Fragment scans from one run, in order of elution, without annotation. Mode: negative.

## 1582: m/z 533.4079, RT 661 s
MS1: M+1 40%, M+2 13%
<peaks>
126.9027 -> 2
473.3860 -> 100
474.3887 -> 35
475.3870 -> 8
</peaks>

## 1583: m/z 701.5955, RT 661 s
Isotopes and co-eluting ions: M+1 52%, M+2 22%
<peaks>
126.9061 -> 6
312.2853 -> 11
312.2924 -> 10
312.3070 -> 5
313.2954 -> 5
516.2919 -> 7
540.2708 -> 6
641.5751 -> 100
642.5753 -> 53
643.5491 -> 5
643.5756 -> 22
655.6122 -> 7
</peaks>

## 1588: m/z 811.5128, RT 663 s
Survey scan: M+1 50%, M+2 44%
<peaks>
126.9047 -> 99
161.0978 -> 18
162.1043 -> 20
255.2324 -> 62
279.2360 -> 12
417.2316 -> 14
811.5125 -> 100
</peaks>

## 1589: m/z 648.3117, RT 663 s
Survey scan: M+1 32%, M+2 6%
<peaks>
126.9026 -> 100
</peaks>

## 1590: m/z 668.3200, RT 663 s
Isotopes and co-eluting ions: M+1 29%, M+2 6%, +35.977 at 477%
<peaks>
126.9055 -> 31
247.1711 -> 27
255.2302 -> 37
291.1596 -> 40
312.2921 -> 100
533.3508 -> 38
</peaks>

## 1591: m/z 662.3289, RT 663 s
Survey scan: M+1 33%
<peaks>
312.2919 -> 11
363.1856 -> 44
531.3759 -> 22
532.3809 -> 9
601.4515 -> 30
602.4459 -> 8
617.4814 -> 100
618.4833 -> 31
</peaks>

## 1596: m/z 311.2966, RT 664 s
<peaks>
264.2746 -> 10
311.2967 -> 100
</peaks>

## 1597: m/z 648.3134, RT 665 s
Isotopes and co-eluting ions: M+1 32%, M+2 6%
<peaks>
126.9063 -> 100
</peaks>

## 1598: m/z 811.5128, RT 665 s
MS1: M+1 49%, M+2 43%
<peaks>
126.9056 -> 100
255.2337 -> 21
329.2827 -> 8
513.9993 -> 11
749.4637 -> 7
811.5165 -> 33
</peaks>

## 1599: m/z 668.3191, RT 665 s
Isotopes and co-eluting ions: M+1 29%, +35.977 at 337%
<peaks>
126.9051 -> 81
291.1613 -> 100
533.3527 -> 70
621.4893 -> 79
</peaks>

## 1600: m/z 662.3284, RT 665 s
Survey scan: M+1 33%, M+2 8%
<peaks>
312.2935 -> 18
363.1876 -> 58
364.1923 -> 14
531.3754 -> 49
532.3716 -> 10
601.4515 -> 63
617.4799 -> 100
618.4853 -> 32
</peaks>

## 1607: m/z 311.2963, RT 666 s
<peaks>
311.1638 -> 13
311.2964 -> 100
</peaks>

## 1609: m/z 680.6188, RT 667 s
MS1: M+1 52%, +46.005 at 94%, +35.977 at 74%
<peaks>
126.9058 -> 100
312.2894 -> 19
331.0886 -> 19
458.2879 -> 22
680.6243 -> 60
</peaks>

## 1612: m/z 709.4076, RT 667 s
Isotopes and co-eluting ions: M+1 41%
<peaks>
677.3796 -> 100
677.4036 -> 17
678.3854 -> 44
679.3917 -> 29
</peaks>

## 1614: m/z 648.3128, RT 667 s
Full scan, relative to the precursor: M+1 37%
<peaks>
126.9044 -> 100
311.2956 -> 58
629.1953 -> 50
</peaks>

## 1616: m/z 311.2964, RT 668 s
<peaks>
274.8806 -> 18
311.2963 -> 100
</peaks>

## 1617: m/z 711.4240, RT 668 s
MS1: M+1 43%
<peaks>
126.9036 -> 10
329.0773 -> 10
361.1044 -> 24
677.3764 -> 12
678.3780 -> 11
679.3999 -> 25
711.4247 -> 100
</peaks>

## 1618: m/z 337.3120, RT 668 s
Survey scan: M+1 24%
<peaks>
241.2146 -> 16
337.3094 -> 100
</peaks>

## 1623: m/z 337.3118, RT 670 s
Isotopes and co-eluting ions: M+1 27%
<peaks>
241.2111 -> 8
337.3138 -> 100
</peaks>

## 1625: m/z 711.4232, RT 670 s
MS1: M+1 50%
<peaks>
126.9030 -> 25
172.9577 -> 21
252.0496 -> 27
361.1050 -> 35
679.3969 -> 23
680.4060 -> 25
711.4249 -> 100
</peaks>

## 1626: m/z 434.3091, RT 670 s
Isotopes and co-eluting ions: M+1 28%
<peaks>
337.3103 -> 100
338.3077 -> 86
</peaks>

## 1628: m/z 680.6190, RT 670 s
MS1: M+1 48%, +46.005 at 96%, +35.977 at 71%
<peaks>
126.9059 -> 100
680.6201 -> 43
</peaks>

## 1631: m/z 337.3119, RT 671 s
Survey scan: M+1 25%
<peaks>
241.2169 -> 9
337.3112 -> 100
</peaks>

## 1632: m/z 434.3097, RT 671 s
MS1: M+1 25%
<peaks>
337.3126 -> 100
</peaks>

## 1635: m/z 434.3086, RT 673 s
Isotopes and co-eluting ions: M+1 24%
<peaks>
312.2884 -> 97
337.3118 -> 100
</peaks>

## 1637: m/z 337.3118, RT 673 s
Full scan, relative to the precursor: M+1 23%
<peaks>
336.3243 -> 20
337.3130 -> 100
</peaks>

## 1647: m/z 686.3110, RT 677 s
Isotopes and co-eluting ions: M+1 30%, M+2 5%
<peaks>
294.2366 -> 19
312.2849 -> 27
626.5772 -> 47
641.5745 -> 100
642.5754 -> 21
</peaks>

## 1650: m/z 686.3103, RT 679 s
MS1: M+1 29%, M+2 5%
<peaks>
126.9072 -> 23
312.2921 -> 30
390.8620 -> 20
626.5770 -> 46
641.5735 -> 100
642.5850 -> 28
</peaks>

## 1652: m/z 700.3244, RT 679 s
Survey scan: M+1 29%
<peaks>
312.2919 -> 58
313.2947 -> 9
456.2711 -> 7
457.2712 -> 9
476.2792 -> 9
641.5718 -> 100
642.5795 -> 24
654.6088 -> 7
</peaks>

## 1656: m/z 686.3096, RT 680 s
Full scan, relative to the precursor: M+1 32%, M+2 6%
<peaks>
312.2907 -> 56
496.2844 -> 17
626.5745 -> 21
627.5784 -> 21
641.5721 -> 100
642.5859 -> 22
</peaks>

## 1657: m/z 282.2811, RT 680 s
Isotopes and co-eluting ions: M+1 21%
<peaks>
281.2490 -> 100
282.2812 -> 92
</peaks>

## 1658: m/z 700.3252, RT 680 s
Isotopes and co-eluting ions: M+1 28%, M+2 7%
<peaks>
283.2851 -> 11
312.2917 -> 61
456.2688 -> 15
476.2813 -> 26
496.2808 -> 9
641.5705 -> 100
642.5740 -> 30
654.6048 -> 21
</peaks>

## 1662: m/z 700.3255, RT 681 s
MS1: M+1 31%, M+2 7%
<peaks>
305.0066 -> 12
312.2915 -> 100
313.2872 -> 10
476.2785 -> 13
494.2787 -> 9
496.2807 -> 12
599.5530 -> 9
641.5783 -> 88
642.5754 -> 24
654.6040 -> 11
655.6082 -> 9
</peaks>

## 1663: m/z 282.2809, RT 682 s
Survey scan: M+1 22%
<peaks>
281.2465 -> 100
</peaks>

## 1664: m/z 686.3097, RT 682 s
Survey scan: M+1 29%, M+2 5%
<peaks>
213.1142 -> 16
312.2928 -> 28
313.2827 -> 18
496.2823 -> 21
626.5694 -> 25
641.5750 -> 100
642.5809 -> 21
</peaks>

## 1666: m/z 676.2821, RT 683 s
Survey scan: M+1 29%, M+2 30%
<peaks>
126.9057 -> 100
284.2899 -> 95
573.3687 -> 93
</peaks>

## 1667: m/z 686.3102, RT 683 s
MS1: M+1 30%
<peaks>
312.2929 -> 100
476.2675 -> 35
516.2856 -> 37
626.5554 -> 29
641.5687 -> 82
642.5748 -> 38
</peaks>

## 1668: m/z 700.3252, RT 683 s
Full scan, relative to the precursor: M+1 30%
<peaks>
126.9053 -> 25
305.0042 -> 17
312.2910 -> 96
313.2981 -> 20
456.2667 -> 18
476.2743 -> 44
496.2859 -> 14
516.2925 -> 20
641.5729 -> 100
642.5886 -> 26
653.5839 -> 11
</peaks>

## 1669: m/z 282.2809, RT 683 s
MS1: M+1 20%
<peaks>
282.2816 -> 100
</peaks>

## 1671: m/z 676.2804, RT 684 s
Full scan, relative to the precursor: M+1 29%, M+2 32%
<peaks>
126.9016 -> 100
283.2846 -> 81
284.2875 -> 79
</peaks>

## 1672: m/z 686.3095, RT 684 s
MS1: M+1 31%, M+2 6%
<peaks>
253.2167 -> 37
312.2901 -> 84
540.2529 -> 38
641.5675 -> 97
641.5823 -> 100
642.5598 -> 49
</peaks>

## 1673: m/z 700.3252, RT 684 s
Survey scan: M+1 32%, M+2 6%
<peaks>
312.2925 -> 100
313.2981 -> 16
426.2769 -> 9
456.2721 -> 12
457.2642 -> 11
476.2776 -> 11
496.2842 -> 27
516.2881 -> 24
540.2689 -> 8
641.5754 -> 47
642.5804 -> 10
</peaks>

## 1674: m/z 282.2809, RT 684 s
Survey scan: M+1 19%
<peaks>
281.2506 -> 100
</peaks>

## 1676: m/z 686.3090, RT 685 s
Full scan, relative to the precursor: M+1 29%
<peaks>
312.2942 -> 67
456.2692 -> 35
476.2779 -> 36
516.2841 -> 35
626.5721 -> 32
641.5755 -> 100
</peaks>

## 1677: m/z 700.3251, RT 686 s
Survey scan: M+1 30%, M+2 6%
<peaks>
126.9061 -> 10
264.9885 -> 11
312.2899 -> 100
313.2915 -> 15
426.2787 -> 7
456.2685 -> 10
476.2781 -> 12
496.2841 -> 9
497.2864 -> 10
523.9552 -> 7
530.9961 -> 9
534.2961 -> 8
540.2784 -> 9
561.2478 -> 7
641.5755 -> 51
642.5604 -> 14
642.5787 -> 10
</peaks>

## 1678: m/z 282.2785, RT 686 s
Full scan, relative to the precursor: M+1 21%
<peaks>
282.2788 -> 100
</peaks>

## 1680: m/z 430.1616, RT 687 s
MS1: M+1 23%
<peaks>
365.1650 -> 18
430.1621 -> 100
</peaks>

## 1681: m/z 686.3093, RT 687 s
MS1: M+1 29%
<peaks>
126.9051 -> 43
264.9905 -> 37
312.2916 -> 100
476.2764 -> 56
641.5758 -> 64
642.5771 -> 52
</peaks>

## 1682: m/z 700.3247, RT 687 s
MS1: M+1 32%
<peaks>
264.9945 -> 6
305.0069 -> 9
312.2908 -> 100
313.2960 -> 20
427.2774 -> 7
428.2852 -> 6
456.2700 -> 15
476.2778 -> 6
496.2809 -> 10
641.5758 -> 43
642.5798 -> 20
655.6161 -> 9
</peaks>

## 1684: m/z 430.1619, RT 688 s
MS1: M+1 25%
<peaks>
365.1593 -> 12
366.1682 -> 13
430.1612 -> 100
</peaks>

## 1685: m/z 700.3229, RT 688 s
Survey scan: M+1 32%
<peaks>
126.9046 -> 13
284.9948 -> 19
312.2925 -> 100
313.2950 -> 30
436.2682 -> 19
456.2668 -> 12
476.2634 -> 12
496.2801 -> 17
516.2917 -> 40
540.2715 -> 21
638.6064 -> 18
641.5735 -> 80
642.5754 -> 31
</peaks>

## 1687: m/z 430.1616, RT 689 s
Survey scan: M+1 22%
<peaks>
126.9039 -> 8
365.1664 -> 13
430.1613 -> 100
</peaks>

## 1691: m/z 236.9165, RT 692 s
<peaks>
216.9125 -> 100
</peaks>

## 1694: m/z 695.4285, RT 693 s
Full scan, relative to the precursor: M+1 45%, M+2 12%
<peaks>
126.9044 -> 20
695.4288 -> 100
</peaks>

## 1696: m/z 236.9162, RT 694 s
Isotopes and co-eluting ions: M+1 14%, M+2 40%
<peaks>
218.9075 -> 100
</peaks>

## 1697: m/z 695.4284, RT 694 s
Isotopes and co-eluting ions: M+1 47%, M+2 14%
<peaks>
310.2249 -> 17
695.4288 -> 100
</peaks>

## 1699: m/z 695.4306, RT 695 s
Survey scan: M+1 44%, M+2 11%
<peaks>
695.4272 -> 100
695.6211 -> 17
</peaks>

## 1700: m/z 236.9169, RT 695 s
<peaks>
236.9152 -> 100
</peaks>

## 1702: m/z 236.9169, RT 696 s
<peaks>
218.9074 -> 100
</peaks>

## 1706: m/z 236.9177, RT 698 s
<peaks>
216.9113 -> 100
</peaks>

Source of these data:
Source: Asparagopsis taxiformis
Acquired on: Bruker timsTOF
This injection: sampling year: 2023; material: gametophyte thalli; time: Winter; sample source: sample; chromatography: Reversed phase; Phenomenex Kinetex C18 (50 x 2.1mm,1.7um)
Title: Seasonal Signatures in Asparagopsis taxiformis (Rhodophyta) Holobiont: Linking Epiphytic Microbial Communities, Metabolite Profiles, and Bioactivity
